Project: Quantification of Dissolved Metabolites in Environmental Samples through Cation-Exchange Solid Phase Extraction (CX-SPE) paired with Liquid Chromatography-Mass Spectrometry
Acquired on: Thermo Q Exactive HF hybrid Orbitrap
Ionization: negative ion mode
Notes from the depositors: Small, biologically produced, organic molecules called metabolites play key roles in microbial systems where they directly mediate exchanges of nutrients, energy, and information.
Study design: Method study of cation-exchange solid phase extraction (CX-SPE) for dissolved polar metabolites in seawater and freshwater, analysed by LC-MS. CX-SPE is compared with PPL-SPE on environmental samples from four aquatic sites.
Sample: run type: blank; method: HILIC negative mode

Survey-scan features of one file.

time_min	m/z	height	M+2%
1.92	209.082	1.0e5	-
1.92	245.049	9.5e4	-
1.92	135.056	8.9e4	-
1.92	289.182	8.1e4	-
1.92	194.009	7.2e4	-
1.92	221.046	6.8e4	-
1.92	214.145	6.0e4	-
1.92	234.114	5.9e4	-
1.94	151.076	1.1e5	-
1.94	132.988	9.6e4	-
1.94	137.060	7.0e4	-
1.94	213.964	7.0e4	-
1.94	127.039	5.9e4	-
1.94	296.143	4.4e4	-
1.95	112.985	2.7e5	-
1.95	146.024	2.3e5	-
1.95	185.064	1.3e5	-
1.95	300.182	9.8e4	-
1.95	156.066	6.9e4	-
1.95	281.161	6.0e4	-
1.95	192.066	5.9e4	-
1.95	138.055	5.0e4	-
1.95	188.035	4.6e4	-
1.97	173.061	1.7e5	-
1.97	225.090	8.0e4	-
1.97	230.997	6.8e4	-
1.98	187.134	2.7e5	-
1.98	141.017	1.0e5	-
1.98	192.981	8.5e4	-
1.98	277.055	7.7e4	-
1.98	236.093	6.1e4	-
1.98	191.018	5.3e4	-
2.00	149.076	3.0e5	-
2.00	118.980	2.5e5	-
2.00	182.046	2.1e5	-
2.00	217.042	1.8e5	-
2.00	122.024	1.7e5	-
2.00	176.986	1.4e5	-
2.00	253.018	1.3e5	-
2.00	261.023	8.3e4	-
2.00	127.076	8.0e4	-
2.00	154.063	7.8e4	-
2.00	262.073	5.7e4	-
2.01	155.071	3.6e5	-
2.01	148.070	3.0e5	-
2.01	154.087	2.3e5	-
2.01	179.108	2.2e5	-
2.01	314.050	1.8e5	-
2.01	92.026	1.4e5	-
2.01	169.014	1.0e5	-
2.01	239.093	9.8e4	-
2.01	141.091	9.6e4	-
2.01	194.997	8.9e4	-
2.01	104.024	8.9e4	-
2.01	94.029	8.6e4	-
2.01	216.067	5.8e4	-
2.03	186.078	2.9e5	-
2.03	111.019	1.8e5	-
2.03	268.029	1.6e5	-
2.03	260.130	1.2e5	-
2.03	228.089	1.1e5	-
2.03	155.035	9.6e4	-
2.03	136.040	8.6e4	-
2.03	143.009	8.0e4	-
2.03	102.055	7.9e4	-
2.03	154.050	6.8e4	-
2.04	61.017	2.7e5	-
2.04	282.990	1.2e5	-
2.04	388.051	1.1e5	-
2.04	108.045	1.1e5	-
2.04	117.034	1.0e5	-
2.04	238.128	8.8e4	-
2.06	421.005	3.4e5	-
2.06	336.328	3.0e5	-
2.06	715.144	2.7e5	-
2.06	306.087	2.2e5	-
2.06	399.022	1.9e5	-
2.06	306.076	1.7e5	-
2.06	112.040	1.7e5	-
2.06	271.135	1.5e5	-
2.06	227.725	1.3e5	-
2.06	260.982	1.3e5	-
2.06	220.098	1.3e5	-
2.06	224.002	1.1e5	-
2.06	328.156	9.8e4	-
2.06	291.089	9.4e4	-
2.06	61.010	9.3e4	-
2.06	171.045	9.0e4	-
2.06	200.173	6.9e4	-
2.06	162.056	5.5e4	-
2.07	168.030	3.5e5	-
2.07	225.056	3.1e5	-
2.07	237.077	2.2e5	-
2.07	199.733	2.0e5	-
2.07	168.058	1.9e5	-
2.07	198.285	1.9e5	-
2.07	214.082	1.3e5	-
2.07	143.034	1.3e5	-
2.07	71.013	1.0e5	-
2.07	167.001	9.9e4	-
